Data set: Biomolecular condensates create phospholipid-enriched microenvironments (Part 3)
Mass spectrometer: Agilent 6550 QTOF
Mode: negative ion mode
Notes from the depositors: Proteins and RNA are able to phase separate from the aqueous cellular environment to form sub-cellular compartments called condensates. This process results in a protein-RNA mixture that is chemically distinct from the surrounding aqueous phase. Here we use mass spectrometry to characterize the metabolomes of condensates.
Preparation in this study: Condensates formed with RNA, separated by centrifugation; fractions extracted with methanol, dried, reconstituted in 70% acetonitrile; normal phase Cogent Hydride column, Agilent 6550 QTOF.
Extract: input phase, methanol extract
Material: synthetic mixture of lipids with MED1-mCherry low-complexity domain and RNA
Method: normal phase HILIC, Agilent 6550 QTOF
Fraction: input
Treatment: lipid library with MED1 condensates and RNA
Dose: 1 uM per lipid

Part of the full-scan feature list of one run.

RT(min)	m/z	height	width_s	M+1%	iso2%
8.96	517.029	6.6e3	8	-	-
8.96	240.014	6.3e3	11	-	-
8.96	383.975	6.0e3	9	-	-
8.96	328.015	5.9e3	11	-	-
8.96	511.016	5.7e3	10	-	-
8.97	374.982	2.9e4	10	-	-
8.97	175.995	2.5e4	15	-	-
8.97	548.944	2.3e4	9	-	-
8.97	376.983	2.0e4	10	-	-
8.97	367.012	1.9e4	26	40	-
8.97	550.941	1.5e4	9	-	-
8.97	434.861	1.5e4	66	-	-
8.97	121.030	1.1e4	53	-	-
8.97	552.941	1.1e4	7	-	-
8.97	370.014	1.1e4	16	-	-
8.97	271.926	1.0e4	26	-	-
8.97	711.006	1.0e4	5	-	-
8.97	709.004	9.5e3	5	-	-
8.97	131.945	9.4e3	28	-	-
8.97	34.968	9.3e3	15	-	-
8.97	225.147	8.8e3	27	-	-
8.97	468.024	8.0e3	23	-	-
8.97	118.051	7.8e3	4	-	-
8.97	645.069	7.7e3	5	-	-
8.97	385.007	7.7e3	7	-	-
8.97	378.008	7.0e3	7	-	-
8.97	335.901	6.7e3	7	-	-
8.97	314.014	6.4e3	8	-	-
8.97	196.026	6.2e3	8	-	-
8.97	221.021	6.1e3	13	-	-
8.97	647.056	6.0e3	6	-	-
8.99	311.172	2.3e4	82	-	-
8.99	297.159	8.7e3	17	-	-
8.99	177.995	8.6e3	9	-	-
8.99	197.155	8.3e3	27	-	-
8.99	266.024	8.1e3	22	-	-
8.99	215.128	7.9e3	15	-	-
8.99	127.002	7.3e3	24	-	-
8.99	332.021	7.1e3	16	-	-
8.99	437.016	6.7e3	19	-	-
8.99	365.014	6.6e3	24	-	-
8.99	236.104	6.5e3	11	-	-
8.99	422.019	6.3e3	9	-	-
9.01	185.057	2.7e4	19	-	-
9.01	358.003	2.1e4	9	-	-
9.01	325.182	2.1e4	75	-	-
9.01	234.997	1.7e4	70	-	-
9.01	272.923	1.6e4	52	-	-
9.01	616.059	1.4e4	53	-	-
9.01	1035.995	1.3e4	51	-	-
9.01	339.197	1.2e4	53	-	-
9.01	311.295	1.1e4	52	-	-
9.01	405.016	8.9e3	27	-	-
9.01	379.006	7.5e3	13	-	-
9.01	467.140	6.5e3	7	-	-
9.03	327.018	1.4e4	8	-	-
9.03	202.999	1.1e4	52	-	-
9.03	166.017	9.2e3	17	-	-
9.03	215.060	9.1e3	4	-	-
9.03	346.009	8.0e3	12	-	-
9.03	404.020	7.2e3	13	-	-
9.03	265.108	7.2e3	25	-	-
9.03	273.011	6.9e3	19	-	-
9.03	425.018	6.7e3	9	-	-
9.03	265.008	5.9e3	9	-	-
9.04	196.904	1.2e4	34	-	-
9.04	284.941	9.6e3	24	-	-
9.04	722.995	7.7e3	10	-	-
9.04	297.243	7.7e3	27	-	-
9.04	323.071	7.5e3	14	-	-
9.04	475.014	7.1e3	24	-	-
9.04	220.007	5.7e3	8	-	-
9.06	94.981	2.9e4	95	-	-
9.06	269.139	1.7e4	68	-	-
9.06	276.998	1.5e4	29	-	-
9.06	703.008	1.5e4	12	42	76
9.06	327.032	1.4e4	15	-	-
9.06	296.922	9.0e3	24	-	-
9.06	283.014	8.2e3	12	-	-
9.06	339.011	7.5e3	24	-	-
9.06	491.012	6.8e3	12	-	-
9.06	493.016	6.5e3	18	-	-
9.06	507.020	5.8e3	7	-	-
9.07	193.087	4.0e4	170	-	-
9.07	253.914	3.7e4	53	-	-
9.07	266.931	2.1e4	53	-	-
9.07	182.989	1.6e4	19	-	-
9.07	227.036	1.4e4	7	-	-
9.07	302.012	1.1e4	18	-	-
9.07	141.066	1.0e4	17	-	-
9.07	215.064	9.7e3	7	-	-
9.07	447.022	8.5e3	16	-	-
9.07	469.011	8.3e3	22	-	-
9.07	252.133	7.1e3	5	-	-
9.07	443.014	7.1e3	26	-	-
9.07	237.147	6.9e3	10	-	-
9.07	632.070	6.9e3	7	-	-
9.07	257.006	6.2e3	7	-	-
9.09	370.001	1.6e4	6	-	-
9.09	435.082	1.4e4	57	-	-
9.09	363.011	8.0e3	11	-	-
9.09	187.025	7.6e3	14	-	-
9.09	248.582	6.4e3	14	-	-
9.09	242.112	6.2e3	7	-	-
9.11	195.906	2.4e4	76	-	-
9.11	699.009	2.2e4	9	46	85
9.11	323.023	2.0e4	34	31	-
9.11	464.977	1.9e4	12	-	-
9.11	205.033	1.6e4	11	-	-
9.11	359.006	1.4e4	12	-	-
9.11	610.070	1.1e4	8	-	-
9.11	352.048	1.1e4	22	-	-
9.11	720.996	1.0e4	7	-	-
9.11	376.989	9.8e3	10	-	-
9.11	298.024	7.7e3	13	-	-
9.11	444.999	7.3e3	12	-	-
9.11	706.013	6.8e3	7	-	-
9.11	283.010	6.7e3	10	-	-
9.12	251.129	3.5e4	116	-	-
9.12	716.996	2.7e4	11	49	90
9.12	374.016	1.3e4	60	-	-
9.12	303.003	1.2e4	14	-	-
9.12	288.890	1.0e4	20	-	-
9.12	753.061	9.3e3	9	-	-
9.12	187.998	7.9e3	18	-	-
9.12	431.010	7.8e3	15	-	-
9.12	528.956	7.6e3	7	-	-
9.12	740.981	7.2e3	9	-	-
9.12	1067.004	7.1e3	5	-	-
9.12	556.969	6.0e3	4	-	-
9.12	402.017	5.9e3	6	-	-
9.14	369.060	3.4e4	24	-	-
9.14	317.034	1.6e4	12	-	-
9.14	890.962	1.2e4	12	-	-
9.14	370.057	1.2e4	25	-	-
9.14	192.911	8.9e3	26	-	-
9.14	170.011	8.1e3	27	-	-
9.14	258.015	7.4e3	10	-	-
9.14	177.935	7.3e3	19	-	-
9.14	314.019	6.9e3	8	-	-
9.16	342.012	2.7e4	20	-	-
9.16	157.001	1.6e4	68	-	-
9.16	304.077	1.2e4	12	-	-
9.16	190.998	1.2e4	8	-	-
9.16	892.960	1.1e4	11	-	-
9.16	520.972	1.0e4	10	-	-
9.16	738.982	9.0e3	7	-	-
9.16	334.021	8.3e3	20	-	-
9.16	366.019	6.9e3	8	-	-
9.17	173.958	2.7e4	39	-	-
9.17	419.032	1.7e4	43	-	-
9.17	338.009	1.4e4	17	-	-
9.17	272.886	1.3e4	26	-	-
9.17	202.946	9.5e3	24	-	-
9.17	546.952	9.4e3	13	-	-
9.17	324.918	9.2e3	26	-	-
9.17	709.071	8.1e3	6	-	-
9.17	224.021	7.7e3	25	-	-
9.17	378.017	7.2e3	13	-	-
9.17	139.014	6.8e3	16	-	-
9.17	113.926	6.6e3	16	-	-
9.17	300.013	6.3e3	8	-	-
9.17	379.014	6.3e3	11	-	-
9.19	454.001	2.1e4	22	-	-
9.19	333.031	1.5e4	25	-	-
9.19	183.003	1.2e4	19	-	-
9.19	413.020	1.2e4	52	-	-
9.19	395.244	7.7e3	25	-	-
9.19	429.017	7.1e3	22	-	-
9.19	270.008	6.9e3	23	-	-
9.19	513.020	6.2e3	10	-	-
9.21	154.949	3.3e4	89	-	-
9.21	186.974	3.3e4	82	-	-
9.21	248.081	2.1e4	32	-	-
9.21	253.144	1.8e4	70	-	-
9.21	260.957	1.4e4	51	-	-
9.21	191.018	1.3e4	8	-	-
9.21	281.103	1.3e4	55	-	-
9.21	335.902	1.2e4	8	-	-
9.21	306.908	1.1e4	52	-	-
9.21	343.011	1.1e4	5	-	-
9.21	288.950	1.1e4	27	-	-
9.21	598.946	9.5e3	6	-	-
9.21	285.998	8.2e3	17	-	-
9.21	297.158	8.1e3	5	-	-
9.21	248.023	7.6e3	15	-	-
9.21	208.024	7.4e3	21	-	-
9.21	404.021	7.4e3	5	-	-
9.21	383.015	7.1e3	24	-	-
9.21	397.009	7.0e3	12	-	-
9.21	156.029	6.6e3	6	-	-
9.21	381.017	6.6e3	7	-	-
9.21	297.010	6.3e3	13	-	-
9.21	353.341	6.3e3	4	-	-
9.22	352.216	2.7e4	81	-	-
9.22	350.915	2.7e4	10	27	-
9.22	247.057	2.6e4	12	-	-
9.22	275.050	2.5e4	25	-	-
9.22	156.004	2.0e4	75	-	-
9.22	493.076	2.0e4	12	-	-
9.22	287.088	1.8e4	13	-	-
9.22	260.089	1.6e4	8	-	-
9.22	237.113	1.5e4	47	-	-
9.22	227.039	1.5e4	10	-	-
9.22	117.928	1.5e4	55	-	-
9.22	620.927	1.3e4	11	-	-
9.22	247.170	1.3e4	54	-	-
9.22	215.013	1.3e4	52	-	-
9.22	353.210	1.2e4	10	-	-
9.22	231.175	1.2e4	54	-	-
9.22	201.051	1.1e4	6	-	-
9.22	396.865	1.1e4	5	-	-
9.22	345.147	1.0e4	27	-	-
9.22	474.842	1.0e4	6	-	-
9.22	138.020	1.0e4	51	-	-
9.22	376.027	8.9e3	10	-	-
9.22	164.035	8.1e3	7	-	-
9.22	461.013	7.9e3	20	-	-
9.22	209.013	7.8e3	14	-	-
9.22	236.103	7.2e3	7	-	-
9.22	617.046	7.0e3	5	-	-
9.22	341.096	6.8e3	7	-	-
9.22	167.020	6.6e3	11	-	-
9.24	405.158	4.0e4	33	-	-
9.24	312.900	3.8e4	50	-	-
9.24	132.924	3.6e4	160	-	-
9.24	331.026	3.4e4	8	-	-
9.24	387.024	2.9e4	33	28	-
9.24	208.935	2.4e4	6	-	-
9.24	430.835	2.4e4	6	-	-
9.24	345.042	2.2e4	18	-	-
9.24	306.962	2.0e4	68	-	-
9.24	304.115	1.8e4	31	-	-
9.24	290.005	1.7e4	15	-	-
9.24	176.056	1.7e4	27	-	-
9.24	352.858	1.7e4	8	-	-
9.24	258.921	1.6e4	8	-	-
9.24	116.036	1.6e4	25	-	-
9.24	419.173	1.6e4	46	-	-
9.24	497.152	1.2e4	10	-	-
9.24	279.195	1.1e4	28	-	-
9.24	412.826	1.1e4	4	-	-
9.24	103.004	1.0e4	50	-	-
9.24	199.098	9.7e3	50	-	-
9.24	213.150	9.6e3	52	-	-
9.24	251.093	9.4e3	37	-	-
9.24	332.025	9.4e3	7	-	-
9.24	126.092	8.2e3	6	-	-
9.24	524.048	7.6e3	10	-	-
9.24	457.016	7.0e3	26	-	-
9.26	229.072	2.1e4	6	-	-
9.26	247.093	2.1e4	11	-	-
9.26	247.940	2.1e4	66	-	-
9.26	210.932	1.2e4	6	-	-
9.26	308.188	1.1e4	53	-	-
9.49	407.025	2.5e4	23	-	-
9.54	217.083	2.5e4	6	-	-
9.55	575.145	2.6e4	6	-	-
9.59	176.935	2.3e4	10	-	-
9.59	141.017	2.1e4	11	-	-
9.60	161.021	2.2e4	13	-	-
9.60	185.057	2.1e4	11	-	-
9.60	256.236	2.0e4	10	-	-
9.62	619.171	3.8e4	11	-	-
9.62	131.035	2.6e4	17	-	-
9.62	252.915	2.5e4	12	-	-
9.62	241.217	2.3e4	12	-	-
9.64	247.094	3.3e4	13	-	-
9.64	344.039	2.7e4	11	-	-
9.64	284.268	2.3e4	13	-	-
9.64	61.988	2.2e4	14	-	-
9.64	127.076	2.0e4	8	-	-
9.64	379.251	1.8e4	7	-	-
9.65	373.010	2.2e4	9	-	-
9.65	154.948	2.2e4	13	-	-
9.65	293.891	2.1e4	8	-	-
9.67	170.083	2.9e4	11	-	-
9.67	138.986	2.1e4	10	-	-
9.67	190.035	2.0e4	7	-	-
9.67	171.139	1.9e4	7	-	-
9.67	253.003	1.8e4	5	-	-
9.67	316.042	1.7e4	6	-	-
9.69	174.041	2.9e4	10	-	-
9.69	269.248	2.7e4	15	-	-
9.69	199.171	2.0e4	9	-	-
9.77	144.546	2.9e4	14	-	-
9.80	288.294	2.9e4	6	-	-
9.82	350.065	3.9e4	14	-	-
9.87	634.126	3.8e4	7	-	-
9.88	618.187	1.6e4	4	-	-
9.93	390.068	3.4e4	8	-	-
9.93	358.021	3.0e4	8	-	-
9.93	365.061	2.8e4	12	-	-
9.93	172.070	1.6e4	9	-	-
9.95	288.998	3.1e4	11	-	-
9.95	157.123	2.6e4	14	-	-
9.95	61.988	2.5e4	14	-	-
9.95	161.021	2.4e4	15	-	-
9.95	384.077	2.3e4	12	-	-
9.97	447.029	3.8e4	12	-	-
9.97	277.181	3.6e4	40	-	-
9.97	284.268	2.6e4	15	-	-
9.97	465.035	2.6e4	9	-	-
9.97	171.139	2.3e4	13	-	-
9.97	211.134	2.0e4	11	-	-
9.97	253.003	1.8e4	11	-	-
9.97	407.020	1.8e4	10	-	-
9.97	194.990	1.6e4	11	-	-
9.98	241.217	2.7e4	15	-	-
9.98	256.236	2.6e4	14	-	-
9.98	162.983	2.6e4	38	-	-
9.98	133.014	2.1e4	14	-	-
9.98	220.989	1.8e4	11	-	-
9.98	168.991	1.7e4	10	-	-
9.98	130.994	1.5e4	7	-	-
10.00	170.082	3.6e4	14	-	-
10.00	174.041	3.5e4	17	-	-
10.00	234.158	3.3e4	40	-	-
10.00	131.035	3.0e4	17	-	-
10.00	417.072	2.8e4	40	-	-
10.00	405.158	2.4e4	10	-	-
10.00	199.170	2.4e4	14	-	-
10.00	141.017	2.4e4	13	-	-
10.00	132.031	2.0e4	9	-	-
10.00	173.958	1.7e4	4	-	-
10.00	156.003	1.7e4	11	-	-
10.00	143.108	1.7e4	10	-	-
10.02	269.248	3.2e4	16	-	-
10.02	190.035	2.5e4	11	-	-
10.02	379.252	2.5e4	11	-	-
10.02	347.001	2.4e4	15	-	-
10.02	242.988	1.8e4	13	-	-
10.02	170.992	1.8e4	11	-	-
10.02	387.023	1.7e4	8	-	-
10.02	252.915	1.6e4	9	-	-
10.03	251.129	3.0e4	40	-	-
10.03	207.139	2.7e4	34	-	-
10.03	94.981	2.6e4	15	-	-
10.03	154.948	2.4e4	15	-	-
10.03	351.220	2.2e4	11	-	-
10.03	293.891	1.9e4	10	-	-
10.05	186.974	2.8e4	35	-	-
10.05	373.010	2.3e4	13	-	-
10.05	94.994	2.3e4	15	-	-
10.05	316.041	2.0e4	8	-	-
10.05	191.017	2.0e4	12	-	-
10.07	619.172	2.1e4	6	-	-
10.12	919.228	2.8e4	5	-	-
10.17	418.964	2.8e4	5	-	-
10.28	156.023	3.6e4	4	-	-
10.38	333.039	3.5e4	7	-	-
10.40	262.069	3.9e4	5	-	-
10.40	145.540	3.8e4	26	-	-
10.40	130.944	3.7e4	4	-	-
10.40	392.010	3.5e4	5	-	-
10.40	335.046	3.4e4	4	-	-
10.73	313.065	3.9e4	6	-	-
11.01	242.904	3.7e4	18	-	-
11.01	96.976	3.5e4	64	-	-
11.03	174.953	3.8e4	62	-	-
11.03	318.884	3.4e4	18	-	-
11.03	264.907	2.6e4	17	-	-
11.04	322.877	4.0e4	16	-	-
11.04	181.940	2.1e4	16	-	-
11.04	260.914	1.9e4	9	-	-
11.09	141.067	3.6e4	9	-	-
11.09	182.938	2.0e4	12	-	-
11.11	424.854	2.5e4	16	-	-
11.11	185.057	2.5e4	8	-	-
11.11	244.954	2.3e4	13	-	-
11.11	564.794	2.2e4	14	-	-
11.16	482.825	3.2e4	21	-	-
11.18	480.830	2.3e4	16	-	-
11.19	484.821	2.0e4	12	-	-
11.21	285.914	2.7e4	22	-	-
11.21	207.139	1.8e4	8	-	-
11.22	234.158	2.1e4	26	-	-
11.22	188.976	1.8e4	10	-	-
11.22	226.944	1.7e4	12	-	-
11.24	156.998	3.1e4	56	-	-
11.24	344.882	3.1e4	25	-	-
11.24	283.918	2.8e4	21	-	-
11.24	99.009	2.1e4	21	-	-
11.26	175.073	3.0e4	7	-	-
11.26	144.990	2.4e4	17	-	-
11.27	282.919	3.8e4	28	-	-
11.29	224.948	2.1e4	17	-	-
11.32	1034.991	2.1e4	26	-	-
11.36	162.984	2.4e4	18	-	-
11.36	561.032	2.3e4	14	-	-
11.46	417.065	2.4e4	39	-	-
11.47	142.980	3.9e4	63	-	-
11.49	144.990	2.6e4	18	-	-
11.51	222.952	2.3e4	11	-	-
11.61	141.017	3.0e4	56	-	-
11.62	203.946	3.7e4	70	-	-
11.75	428.169	4.0e4	7	-	-
11.77	200.950	3.1e4	66	-	-
11.77	130.944	2.6e4	42	-	-
11.82	343.996	2.9e4	54	-	-
